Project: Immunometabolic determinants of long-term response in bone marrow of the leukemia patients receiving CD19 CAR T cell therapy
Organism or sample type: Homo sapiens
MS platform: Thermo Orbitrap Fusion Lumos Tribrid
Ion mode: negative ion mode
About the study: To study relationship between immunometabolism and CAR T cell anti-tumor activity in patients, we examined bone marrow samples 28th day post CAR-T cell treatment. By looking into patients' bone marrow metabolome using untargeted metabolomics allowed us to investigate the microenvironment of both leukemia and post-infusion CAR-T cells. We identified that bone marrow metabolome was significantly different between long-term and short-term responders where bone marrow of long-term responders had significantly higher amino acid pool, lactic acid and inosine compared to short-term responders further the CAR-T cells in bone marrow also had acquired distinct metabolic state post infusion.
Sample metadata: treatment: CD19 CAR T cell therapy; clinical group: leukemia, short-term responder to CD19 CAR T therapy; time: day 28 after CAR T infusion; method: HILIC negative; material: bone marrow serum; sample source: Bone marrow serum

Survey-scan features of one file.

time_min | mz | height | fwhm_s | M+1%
2.35 | 270.216 | 8.0e4 | 23 | -
2.35 | 353.234 | 7.3e4 | 13 | -
2.35 | 327.218 | 6.7e4 | 13 | -
2.35 | 192.116 | 6.6e4 | 14 | -
2.35 | 72.009 | 6.5e4 | 9 | -
2.35 | 267.160 | 6.4e4 | 32 | -
2.35 | 255.240 | 6.1e4 | 48 | -
2.36 | 177.040 | 1.1e6 | 15 | -
2.36 | 163.076 | 8.2e5 | 16 | 11
2.36 | 159.943 | 2.1e5 | 69 | -
2.36 | 365.268 | 1.9e5 | 18 | -
2.36 | 154.037 | 1.6e5 | 17 | -
2.36 | 299.259 | 1.5e5 | 15 | -
2.36 | 285.979 | 1.2e5 | 15 | -
2.36 | 478.294 | 1.1e5 | 57 | -
2.36 | 157.037 | 1.0e5 | 36 | -
2.36 | 589.304 | 9.1e4 | 36 | -
2.36 | 97.066 | 7.8e4 | 33 | -
2.36 | 189.067 | 7.8e4 | 37 | -
2.36 | 233.924 | 7.6e4 | 8 | -
2.36 | 329.234 | 7.1e4 | 17 | -
2.36 | 298.247 | 7.1e4 | 32 | -
2.36 | 233.057 | 6.6e4 | 26 | -
2.36 | 323.169 | 6.4e4 | 31 | -
2.36 | 143.035 | 6.0e4 | 7 | -
2.36 | 184.052 | 5.9e4 | 36 | -
2.37 | 172.088 | 8.9e5 | 27 | -
2.37 | 309.171 | 7.8e5 | 25 | 22
2.37 | 118.927 | 4.5e5 | 50 | -
2.37 | 196.994 | 4.1e5 | 13 | -
2.37 | 154.948 | 4.0e5 | 17 | -
2.37 | 217.042 | 3.7e5 | 20 | -
2.37 | 263.940 | 3.3e5 | 18 | -
2.37 | 126.996 | 2.5e5 | 17 | -
2.37 | 243.160 | 2.4e5 | 33 | -
2.37 | 256.961 | 1.9e5 | 10 | -
2.37 | 500.279 | 1.5e5 | 19 | -
2.37 | 111.031 | 1.4e5 | 21 | -
2.37 | 173.036 | 1.3e5 | 14 | -
2.37 | 295.182 | 1.2e5 | 24 | -
2.37 | 312.254 | 1.1e5 | 9 | -
2.37 | 265.064 | 8.6e4 | 12 | -
2.37 | 317.114 | 8.5e4 | 12 | -
2.37 | 319.231 | 8.1e4 | 33 | -
2.37 | 245.103 | 7.7e4 | 28 | -
2.37 | 257.239 | 7.4e4 | 27 | -
2.37 | 452.279 | 6.8e4 | 21 | -
2.37 | 183.012 | 6.4e4 | 45 | -
2.37 | 96.009 | 6.3e4 | 14 | -
2.37 | 226.145 | 6.2e4 | 38 | -
2.37 | 270.208 | 6.1e4 | 13 | -
2.37 | 433.281 | 6.0e4 | 9 | -
2.38 | 216.078 | 8.4e5 | 26 | 14
2.38 | 229.145 | 5.1e5 | 10 | 15
2.38 | 160.937 | 3.4e5 | 45 | -
2.38 | 162.020 | 3.2e5 | 15 | -
2.38 | 140.986 | 3.2e5 | 14 | -
2.38 | 225.060 | 3.1e5 | 12 | 30
2.38 | 175.051 | 2.2e5 | 15 | -
2.38 | 481.314 | 2.0e5 | 25 | -
2.38 | 269.082 | 1.5e5 | 17 | -
2.38 | 112.999 | 1.4e5 | 19 | -
2.38 | 476.279 | 1.1e5 | 16 | -
2.38 | 173.958 | 1.1e5 | 12 | -
2.38 | 100.934 | 1.1e5 | 16 | -
2.38 | 182.032 | 1.0e5 | 57 | -
2.38 | 251.096 | 8.9e4 | 27 | -
2.38 | 96.960 | 7.9e4 | 17 | -
2.38 | 379.251 | 7.6e4 | 16 | -
2.38 | 211.098 | 7.6e4 | 26 | -
2.38 | 222.114 | 7.3e4 | 12 | -
2.38 | 323.187 | 7.1e4 | 19 | -
2.38 | 351.219 | 6.9e4 | 36 | -
2.38 | 209.155 | 6.7e4 | 46 | -
2.38 | 113.061 | 6.2e4 | 90 | -
2.38 | 139.015 | 6.0e4 | 21 | -
2.38 | 271.192 | 5.9e4 | 5 | -
2.39 | 190.965 | 3.8e5 | 12 | -
2.39 | 237.062 | 2.9e5 | 16 | -
2.39 | 290.176 | 9.6e4 | 44 | -
2.39 | 128.993 | 8.7e4 | 19 | -
2.39 | 193.160 | 7.6e4 | 41 | -
2.39 | 88.004 | 6.5e4 | 16 | -
2.39 | 134.061 | 6.3e4 | 14 | -
2.39 | 158.950 | 3.1e5 | 6 | -
2.39 | 171.078 | 1.3e5 | 30 | -
2.39 | 128.035 | 1.1e5 | 14 | -
2.39 | 346.000 | 9.4e4 | 16 | -
2.39 | 116.035 | 8.7e4 | 16 | -
2.39 | 213.113 | 7.9e4 | 20 | -
2.39 | 173.963 | 6.6e4 | 11 | -
2.40 | 115.043 | 4.8e5 | 17 | -
2.40 | 300.135 | 4.6e5 | 21 | -
2.40 | 116.010 | 2.3e5 | 103 | -
2.40 | 163.061 | 9.6e4 | 12 | -
2.40 | 223.082 | 7.8e4 | 14 | -
2.40 | 178.051 | 7.4e4 | 20 | -
2.40 | 136.040 | 6.8e4 | 45 | -
2.40 | 131.038 | 6.0e4 | 14 | -
2.41 | 122.976 | 3.7e5 | 177 | -
2.41 | 71.014 | 3.5e5 | 61 | -
2.41 | 153.019 | 9.2e4 | 17 | -
2.41 | 120.017 | 6.1e4 | 9 | -
2.42 | 218.046 | 7.7e4 | 57 | -
2.42 | 292.892 | 6.8e4 | 12 | -
2.42 | 132.996 | 6.0e4 | 4 | -
2.43 | 221.067 | 2.0e5 | 15 | -
2.43 | 117.044 | 1.3e5 | 17 | -
2.44 | 112.015 | 5.1e5 | 10 | -
2.44 | 331.130 | 2.6e5 | 39 | -
2.44 | 253.145 | 2.5e5 | 16 | -
2.44 | 248.080 | 2.1e5 | 20 | 38
2.44 | 201.113 | 1.8e5 | 32 | -
2.44 | 469.227 | 1.3e5 | 12 | -
2.44 | 260.056 | 8.8e4 | 37 | -
2.44 | 301.139 | 8.6e4 | 18 | -
2.45 | 127.040 | 9.7e4 | 21 | -
2.45 | 244.985 | 6.6e4 | 12 | -
2.46 | 202.051 | 4.0e5 | 34 | -
2.47 | 227.067 | 9.9e5 | 17 | 10
2.47 | 165.019 | 4.3e5 | 10 | -
2.47 | 210.008 | 2.1e5 | 21 | -
2.47 | 158.943 | 1.8e5 | 64 | -
2.47 | 225.113 | 1.5e5 | 10 | -
2.47 | 184.061 | 6.3e4 | 15 | -
2.48 | 373.102 | 2.7e5 | 21 | -
2.48 | 287.089 | 2.1e5 | 19 | -
2.48 | 261.074 | 1.5e5 | 11 | -
2.48 | 164.002 | 1.3e5 | 21 | -
2.48 | 240.875 | 1.3e5 | 6 | -
2.48 | 241.967 | 8.8e4 | 18 | -
2.49 | 158.950 | 5.6e5 | 7 | 14
2.49 | 115.944 | 2.7e5 | 12 | -
2.49 | 263.044 | 7.2e4 | 15 | -
2.50 | 238.877 | 1.1e5 | 7 | -
2.50 | 375.605 | 5.9e4 | 14 | -
2.51 | 309.897 | 3.1e5 | 16 | 15
2.51 | 176.850 | 3.0e5 | 14 | -
2.51 | 182.840 | 2.0e5 | 10 | -
2.51 | 242.969 | 9.1e4 | 8 | -
2.51 | 243.965 | 8.2e4 | 17 | -
2.51 | 253.069 | 7.1e4 | 6 | -
2.52 | 179.844 | 6.2e5 | 13 | 16
2.52 | 293.088 | 2.2e5 | 25 | -
2.52 | 284.223 | 9.9e4 | 20 | -
2.53 | 306.994 | 5.9e5 | 12 | -
2.53 | 222.765 | 3.9e5 | 26 | -
2.53 | 218.946 | 1.0e5 | 7 | -
2.53 | 216.948 | 9.0e4 | 7 | -
2.53 | 162.920 | 8.5e4 | 12 | -
2.53 | 240.971 | 8.2e4 | 14 | -
2.53 | 228.954 | 8.0e4 | 18 | -
2.53 | 610.374 | 6.7e4 | 9 | -
2.53 | 449.131 | 5.9e4 | 3 | -
2.54 | 307.900 | 2.9e5 | 17 | 16
2.54 | 375.100 | 2.6e5 | 20 | 23
2.54 | 220.767 | 1.7e5 | 25 | -
2.54 | 232.059 | 1.5e5 | 30 | -
2.54 | 225.972 | 6.6e4 | 15 | -
2.55 | 184.823 | 2.1e5 | 8 | -
2.55 | 576.251 | 1.8e5 | 10 | -
2.55 | 574.252 | 1.6e5 | 11 | -
2.55 | 158.845 | 1.1e5 | 8 | -
2.55 | 161.914 | 6.8e4 | 16 | -
2.55 | 171.848 | 1.3e5 | 28 | -
2.55 | 604.282 | 5.9e4 | 10 | -
2.56 | 195.103 | 3.9e5 | 20 | 14
2.56 | 102.010 | 2.3e5 | 4 | -
2.56 | 177.870 | 7.2e4 | 7 | -
2.57 | 182.825 | 4.8e5 | 8 | -
2.57 | 257.970 | 7.7e4 | 18 | -
2.57 | 303.681 | 6.6e4 | 16 | -
2.57 | 307.997 | 6.5e4 | 10 | -
2.58 | 308.992 | 6.0e5 | 11 | -
2.58 | 224.763 | 3.0e5 | 25 | -
2.58 | 180.827 | 2.4e5 | 8 | -
2.58 | 162.841 | 1.5e5 | 8 | -
2.58 | 216.854 | 1.2e5 | 10 | -
2.58 | 245.764 | 1.0e5 | 15 | -
2.58 | 241.768 | 9.8e4 | 9 | -
2.58 | 160.922 | 8.5e4 | 12 | -
2.59 | 160.843 | 2.5e5 | 8 | -
2.59 | 243.766 | 1.7e5 | 12 | -
2.60 | 226.956 | 7.1e4 | 20 | -
2.61 | 169.850 | 3.7e5 | 28 | -
2.61 | 167.852 | 2.8e5 | 30 | -
2.62 | 225.070 | 1.5e5 | 31 | -
2.62 | 178.848 | 6.0e4 | 5 | -
2.65 | 137.036 | 9.7e4 | 18 | -
2.66 | 273.976 | 4.0e5 | 16 | -
2.66 | 239.078 | 7.2e4 | 16 | -
2.66 | 125.024 | 6.5e4 | 19 | -
2.67 | 271.978 | 3.9e5 | 17 | -
2.67 | 263.003 | 7.2e4 | 11 | -
2.67 | 226.761 | 6.8e4 | 25 | -
2.68 | 241.145 | 2.1e5 | 22 | -
2.68 | 407.281 | 1.4e5 | 15 | 27
2.70 | 290.969 | 6.6e4 | 18 | -
2.74 | 255.047 | 8.0e4 | 75 | -
2.74 | 163.040 | 1.8e5 | 40 | -
